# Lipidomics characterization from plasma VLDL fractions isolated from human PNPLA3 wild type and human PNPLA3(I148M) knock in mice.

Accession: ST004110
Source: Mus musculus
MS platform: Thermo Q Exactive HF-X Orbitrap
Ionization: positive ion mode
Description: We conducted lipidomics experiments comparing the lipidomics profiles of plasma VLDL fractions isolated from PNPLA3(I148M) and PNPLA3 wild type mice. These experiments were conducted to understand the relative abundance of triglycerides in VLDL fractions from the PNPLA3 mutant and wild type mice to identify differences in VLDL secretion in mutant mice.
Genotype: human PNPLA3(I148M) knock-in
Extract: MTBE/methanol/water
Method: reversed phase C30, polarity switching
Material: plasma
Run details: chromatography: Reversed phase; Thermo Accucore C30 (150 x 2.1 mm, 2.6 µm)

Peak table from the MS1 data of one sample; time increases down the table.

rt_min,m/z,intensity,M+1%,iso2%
19.88,868.7393,2.5e5,-,-
19.88,222.1349,1.8e5,-,-
19.88,263.1493,1.8e5,-,-
19.88,513.4198,1.4e5,-,-
19.88,211.1693,1.3e5,-,-
19.88,740.7020,1.3e5,-,-
19.89,918.7556,3.4e5,63,40
19.89,392.2880,1.3e5,-,-
19.91,224.9497,1.6e5,-,-
19.91,407.3349,1.5e5,-,-
19.91,535.5028,1.5e5,-,-
19.91,204.1239,1.4e5,-,-
19.91,262.1132,1.4e5,-,-
19.92,224.1500,1.6e5,-,-
19.94,210.0851,1.5e5,-,-
19.94,222.1714,1.4e5,-,-
19.94,309.1671,1.3e5,-,-
19.95,945.8351,1.6e5,-,-
19.95,265.1267,1.5e5,-,-
19.97,335.2191,1.6e5,-,-
19.97,293.1723,1.5e5,-,-
19.97,667.6628,1.5e5,-,-
19.97,637.6251,1.5e5,-,-
19.97,265.0035,1.3e5,-,-
19.97,369.3495,1.3e5,-,-
19.98,949.7263,3.0e5,69,-
19.98,241.1295,2.4e5,-,-
19.98,269.1606,2.1e5,-,-
19.98,725.6886,1.5e5,-,-
19.98,286.2376,1.5e5,-,-
19.98,215.1391,1.4e5,-,-
19.98,662.6648,1.2e5,-,-
19.98,540.4115,1.2e5,-,-
19.98,281.1598,1.1e5,-,-
19.98,688.5210,1.1e5,-,-
19.99,877.7844,2.8e5,-,-
19.99,713.6565,1.7e5,-,-
19.99,215.1755,1.6e5,-,-
19.99,321.2643,1.4e5,-,-
19.99,279.1578,1.3e5,-,-
19.99,230.2479,1.3e5,-,-
19.99,717.7246,1.2e5,-,-
19.99,340.3323,1.2e5,-,-
19.99,248.1120,1.2e5,-,-
20.01,744.6740,2.1e5,-,-
20.01,243.1816,1.4e5,-,-
20.01,251.1253,1.3e5,-,-
20.01,475.3934,1.1e5,-,-
20.02,266.1966,2.1e5,-,-
20.02,248.1869,1.5e5,-,-
20.02,420.3321,1.5e5,-,-
20.02,329.1571,1.2e5,-,-
20.04,437.1935,2.3e5,-,-
20.04,814.7150,2.0e5,-,-
20.04,271.1765,1.5e5,-,-
20.04,276.1570,1.0e5,-,-
20.05,270.1426,1.4e5,-,-
20.05,240.1531,1.3e5,-,-
20.05,211.1441,1.3e5,-,-
20.07,293.1971,1.4e5,-,-
20.07,364.3057,1.2e5,-,-
20.08,278.2689,1.5e5,-,-
20.08,801.4948,1.4e5,-,-
20.08,210.0986,1.4e5,-,-
20.08,413.3239,1.3e5,-,-
20.10,620.5986,2.4e5,-,-
20.10,248.1242,1.9e5,-,-
20.10,245.1363,1.5e5,-,-
20.10,343.2459,1.5e5,-,-
20.11,739.5725,3.5e5,-,-
20.11,868.7401,2.4e5,75,-
20.11,689.6426,2.0e5,-,-
20.11,918.7562,1.7e5,-,-
20.11,264.1812,1.5e5,-,-
20.11,285.1921,1.4e5,-,-
20.11,354.2851,1.4e5,-,-
20.11,261.1963,1.2e5,-,-
20.11,201.1235,1.2e5,-,-
20.11,723.5227,1.1e5,-,-
20.13,209.1649,1.6e5,-,-
20.13,270.1560,1.3e5,-,-
20.13,262.0505,1.2e5,-,-
20.14,968.7705,3.0e5,68,-
20.14,301.1263,1.5e5,-,-
20.14,207.1493,1.5e5,-,-
20.14,243.0194,1.3e5,-,-
20.14,725.6881,1.3e5,-,-
20.16,239.0802,2.5e5,-,-
20.16,341.1117,1.6e5,-,-
20.16,432.2384,1.5e5,-,-
20.16,248.1120,1.3e5,-,-
20.17,266.1728,2.8e5,-,-
20.17,818.7241,2.7e5,-,-
20.17,269.1721,2.6e5,-,-
20.17,240.1453,2.2e5,-,-
20.17,214.0500,1.5e5,-,-
20.19,877.7844,2.9e5,59,-
20.19,925.7262,2.7e5,78,-
20.19,323.1454,1.9e5,-,-
20.19,278.1601,1.8e5,-,-
20.19,787.6878,1.6e5,-,-
20.19,535.5025,1.6e5,-,-
20.19,341.1571,1.5e5,-,-
20.19,230.1752,1.5e5,-,-
20.19,739.7043,1.4e5,-,-
20.19,249.1462,1.3e5,-,-
20.19,339.2506,1.3e5,-,-
20.19,217.1198,1.3e5,-,-
20.19,669.6287,1.2e5,-,-
20.19,294.2278,1.2e5,-,-
20.20,443.3344,3.1e5,-,-
20.20,792.7082,1.8e5,-,-
20.20,496.3851,1.4e5,-,-
20.20,373.1834,1.3e5,-,-
20.20,672.5261,1.2e5,-,-
20.21,743.6780,1.6e5,-,-
20.21,204.1240,1.4e5,-,-
20.23,213.1097,3.8e5,-,-
20.23,295.2492,2.1e5,-,-
20.23,365.1924,1.8e5,-,-
20.23,264.1812,1.6e5,-,-
20.23,337.1603,1.3e5,-,-
20.23,791.6905,1.3e5,-,-
20.23,667.6625,1.2e5,-,-
20.26,221.1013,2.0e5,-,-
20.26,268.1398,1.9e5,-,-
20.26,265.1324,1.4e5,-,-
20.26,222.1349,1.4e5,-,-
20.27,320.2559,1.5e5,-,-
20.27,407.3348,1.3e5,-,-
20.29,248.1121,1.4e5,-,-
20.29,335.9782,1.3e5,-,-
20.30,899.7112,3.2e5,-,-
20.30,880.7184,3.0e5,60,-
20.30,726.6116,2.3e5,-,-
20.30,970.7868,1.9e5,-,-
20.30,263.1493,1.9e5,-,-
20.30,941.7933,1.6e5,-,-
20.30,279.1440,1.4e5,-,-
20.30,335.2192,1.4e5,-,-
20.30,339.2140,1.4e5,-,-
20.30,360.1805,1.3e5,-,-
20.30,210.0985,1.2e5,-,-
20.32,944.7715,3.5e5,73,-
20.32,369.2612,1.1e5,-,-
20.33,923.7772,1.5e5,-,-
20.35,329.1570,1.5e5,-,-
20.35,259.1519,1.3e5,-,-
20.35,277.2021,1.3e5,-,-
20.36,590.6071,2.1e5,-,-
20.36,327.1777,2.0e5,-,-
20.36,258.1562,1.6e5,-,-
20.36,240.1900,1.5e5,-,-
20.36,392.2880,1.2e5,-,-
20.36,1071.9400,1.2e5,-,-
20.36,329.0050,1.1e5,-,-
20.38,967.8092,3.7e5,58,-
20.38,294.9389,2.1e5,-,-
20.38,282.1175,1.8e5,-,-
20.38,440.3141,1.5e5,-,-
20.38,214.0499,1.4e5,-,-
20.38,438.2276,1.4e5,-,-
20.38,230.1751,1.2e5,-,-
20.38,518.2599,1.2e5,-,-
20.39,311.2558,2.3e5,-,-
20.39,245.1361,1.5e5,-,-
20.40,257.1607,2.1e5,-,-
20.40,278.2690,1.5e5,-,-
20.40,241.0697,1.3e5,-,-
20.42,224.1501,1.7e5,-,-
20.42,212.1759,1.6e5,-,-
20.43,770.6903,2.6e5,-,-
20.43,294.1551,2.1e5,-,-
20.43,243.1817,1.8e5,-,-
20.43,313.1983,1.4e5,-,-
20.45,931.9178,2.3e5,-,-
20.45,378.3211,1.8e5,-,-
20.45,212.1397,1.2e5,-,-
20.46,551.2410,2.6e5,-,-
20.46,1017.8249,2.5e5,-,-
20.46,941.7929,1.7e5,-,-
20.46,279.1440,1.5e5,-,-
20.48,876.7146,3.0e5,-,-
20.48,279.1577,1.6e5,-,-
20.49,227.1755,3.2e5,-,-
20.49,308.2432,2.3e5,-,-
20.49,425.2872,1.6e5,-,-
20.49,335.2190,1.6e5,-,-
20.49,281.1597,1.6e5,-,-
20.49,293.1722,1.6e5,-,-
20.49,703.6906,1.1e5,-,-
20.51,265.1267,1.6e5,-,-
20.51,806.7243,1.5e5,-,-
20.51,354.2850,1.2e5,-,-
20.52,240.1080,1.4e5,-,-
20.52,267.1438,1.4e5,-,-
20.52,275.1464,1.2e5,-,-
20.52,257.1723,1.1e5,-,-
20.54,680.5790,3.5e5,-,-
20.54,661.6619,3.2e5,-,-
20.54,265.1658,2.5e5,-,-
20.54,884.7708,1.9e5,-,-
20.54,204.1241,1.6e5,-,-
20.54,214.1802,1.5e5,-,-
20.54,201.1235,1.5e5,-,-
20.54,263.1866,1.5e5,-,-
20.54,243.0194,1.4e5,-,-
20.54,301.1263,1.4e5,-,-
20.54,429.3189,1.3e5,-,-
20.54,281.2337,1.2e5,-,-
20.55,589.6037,3.7e5,-,-
20.55,859.7604,2.8e5,-,-
20.55,858.7558,2.2e5,-,-
20.55,343.2243,2.0e5,-,-
20.55,267.1567,1.9e5,-,-
20.55,272.1856,1.4e5,-,-
20.55,638.6278,1.4e5,-,-
20.56,559.5567,1.6e5,-,-
20.56,414.2700,1.6e5,-,-
20.56,360.3238,1.5e5,-,-
20.56,327.2020,1.3e5,-,-
20.58,341.2662,3.7e5,-,-
20.58,665.5993,2.0e5,-,-
20.58,518.2600,1.4e5,-,-
20.59,344.1762,3.7e5,-,-
20.59,477.4783,1.9e5,-,-
20.59,337.1605,1.7e5,-,-
20.59,673.6981,1.6e5,-,-
20.59,218.1081,1.6e5,-,-
20.59,210.0852,1.5e5,-,-
20.59,222.1348,1.3e5,-,-
20.59,240.1530,1.2e5,-,-
20.59,706.5947,1.2e5,-,-
20.59,251.1254,1.2e5,-,-
20.61,735.6381,1.6e5,-,-
20.61,293.2087,1.4e5,-,-
20.61,522.5084,1.4e5,-,-
20.61,248.1121,1.3e5,-,-
20.61,690.6962,1.2e5,-,-
20.62,229.1659,2.7e5,-,-
20.62,381.1496,2.0e5,-,-
20.62,264.1811,1.6e5,-,-
20.62,349.2345,1.3e5,-,-
20.62,587.5881,1.2e5,-,-
20.64,425.3664,2.5e5,-,-
20.64,252.1811,1.6e5,-,-
20.64,291.2539,1.5e5,-,-
20.65,993.8243,1.9e5,-,-
20.65,294.9388,1.8e5,-,-
20.65,255.1450,1.7e5,-,-
20.65,327.0082,1.1e5,-,-
20.67,967.8097,2.9e5,63,-
20.68,350.2981,2.9e5,-,-
20.68,949.8043,2.9e5,-,-
20.68,794.7225,2.1e5,-,-
20.68,338.2175,1.9e5,-,-
20.68,261.1962,1.5e5,-,-
20.68,323.2191,1.5e5,-,-
20.68,229.1047,1.4e5,-,-
20.70,212.1758,2.0e5,-,-
20.70,430.3644,1.9e5,-,-
20.71,437.3605,2.7e5,-,-
20.71,248.1353,2.2e5,-,-
20.71,281.1722,1.4e5,-,-
20.71,325.2599,1.3e5,-,-
20.71,217.1198,1.2e5,-,-
20.73,301.1622,2.2e5,-,-
20.73,740.5782,1.6e5,-,-
20.73,240.1900,1.4e5,-,-
20.73,432.2384,1.3e5,-,-
20.74,215.1755,2.1e5,-,-
20.74,744.6737,2.1e5,-,-
20.74,825.6949,2.0e5,-,-
20.74,814.7151,1.6e5,-,-
20.74,279.1575,1.4e5,-,-
20.75,214.1299,2.6e5,-,-
20.75,210.1602,2.0e5,-,-
20.75,662.6649,1.9e5,-,-
20.75,210.0985,1.5e5,-,-
20.75,257.1723,1.4e5,-,-
20.77,717.6144,2.3e5,-,-
20.77,691.6115,1.8e5,-,-
20.77,320.2558,1.8e5,-,-
20.77,209.1648,1.4e5,-,-
20.78,280.1760,2.0e5,-,-
20.78,267.1435,1.4e5,-,-
20.80,535.5028,1.4e5,-,-
20.80,281.1596,1.4e5,-,-
20.80,201.1234,1.4e5,-,-
20.81,919.7161,2.5e5,-,-
20.81,940.8124,1.9e5,-,-
20.81,252.1449,1.9e5,-,-
20.81,378.3208,1.8e5,-,-
20.81,240.1530,1.6e5,-,-
20.81,254.1610,1.6e5,-,-
20.81,496.3850,1.5e5,-,-
20.81,392.2879,1.4e5,-,-
20.83,510.4040,2.5e5,-,-
20.83,218.1878,2.4e5,-,-
20.83,272.9697,2.0e5,-,-
20.83,993.7830,1.9e5,-,-
20.83,297.1671,1.9e5,-,-
20.83,218.1943,1.9e5,-,-
20.83,751.6332,1.8e5,-,-
20.83,453.3983,1.5e5,-,-
20.83,270.1559,1.4e5,-,-
20.83,321.2643,1.3e5,-,-
20.84,263.1493,2.1e5,-,-
20.84,231.1202,2.1e5,-,-
20.84,207.1493,2.0e5,-,-
20.84,928.7974,2.0e5,-,-
20.84,469.3933,1.9e5,-,-
20.84,261.2425,1.7e5,-,-
20.84,859.7613,1.7e5,-,-
20.84,301.1261,1.6e5,-,-
20.84,271.1764,1.5e5,-,-
20.86,204.1595,2.3e5,-,-
20.86,226.1298,2.2e5,-,-
20.86,725.6882,2.1e5,-,-
20.86,669.6285,1.8e5,-,-
20.86,577.5682,1.7e5,-,-
20.86,279.1438,1.3e5,-,-
20.87,350.2664,3.5e5,-,-
20.87,675.6590,2.4e5,-,-
20.87,279.1815,2.2e5,-,-
20.87,224.9507,2.0e5,-,-
20.87,740.7012,1.8e5,-,-
20.87,384.3473,1.8e5,-,-
20.87,262.0504,1.6e5,-,-
20.87,343.2457,1.6e5,-,-
20.87,638.6276,1.5e5,-,-
20.87,230.2479,1.4e5,-,-
20.90,953.7575,2.3e5,-,-
20.90,808.7396,1.9e5,-,-
20.90,421.3520,1.9e5,-,-
20.90,340.3323,1.9e5,-,-
20.90,667.6626,1.7e5,-,-
20.90,240.1081,1.7e5,-,-
20.90,276.1569,1.3e5,-,-
20.90,261.1961,1.3e5,-,-
20.91,571.4615,2.3e5,-,-
20.91,246.1204,1.9e5,-,-
20.91,453.3255,1.7e5,-,-
20.91,281.1595,1.6e5,-,-
20.91,407.3349,1.5e5,-,-
20.91,258.1561,1.1e5,-,-
20.93,761.6718,2.1e5,-,-
20.93,409.1983,2.0e5,-,-
20.93,323.1826,1.6e5,-,-
20.93,420.3320,1.5e5,-,-
20.93,689.6430,1.4e5,-,-
20.94,213.1710,2.0e5,-,-
20.94,406.2931,1.9e5,-,-
20.94,444.3237,1.7e5,-,-
20.94,483.2722,1.6e5,-,-
20.94,429.3187,1.4e5,-,-
20.96,390.2980,2.3e5,-,-
20.96,901.7266,2.2e5,71,-
20.96,432.2806,1.7e5,-,-
20.96,373.1832,1.7e5,-,-
20.96,791.6897,1.5e5,-,-
20.96,475.3936,1.4e5,-,-
20.97,659.6047,2.2e5,-,-
20.97,297.1670,1.5e5,-,-
20.99,265.2387,2.2e5,-,-
20.99,301.1263,1.3e5,-,-
21.00,340.3322,1.6e5,-,-
21.00,648.6299,1.5e5,-,-
21.02,406.3107,2.6e5,-,-
21.02,762.7099,2.2e5,-,-
21.02,766.7179,2.0e5,-,-
21.02,266.1476,1.7e5,-,-
21.02,311.1827,1.7e5,-,-
21.02,216.1594,1.2e5,-,-
21.02,293.1970,1.2e5,-,-
21.02,590.6068,1.2e5,-,-
21.03,751.6330,2.2e5,-,-
21.03,787.6874,1.9e5,-,-
21.03,719.6498,1.6e5,-,-
21.03,430.3642,1.6e5,-,-
21.03,372.2803,1.5e5,-,-
21.03,702.5368,1.3e5,-,-
21.05,283.2244,3.0e5,-,-
21.05,929.7546,2.9e5,54,-
21.05,814.7142,1.8e5,-,-
21.05,217.1197,1.5e5,-,-
21.08,969.8262,2.4e5,-,-
21.08,690.6960,1.5e5,-,-
21.09,237.1336,2.5e5,-,-
21.09,211.1806,2.3e5,-,-
21.09,381.3405,1.5e5,-,-
21.10,268.1021,2.4e5,-,-
21.10,221.1012,1.8e5,-,-
21.12,759.6737,3.2e5,-,-
21.12,313.9963,2.6e5,-,-
21.12,512.3014,2.3e5,-,-
21.12,283.1869,2.1e5,-,-
21.13,752.5212,3.3e5,-,-
21.13,289.1622,3.0e5,-,-
21.15,637.6240,2.7e5,-,-
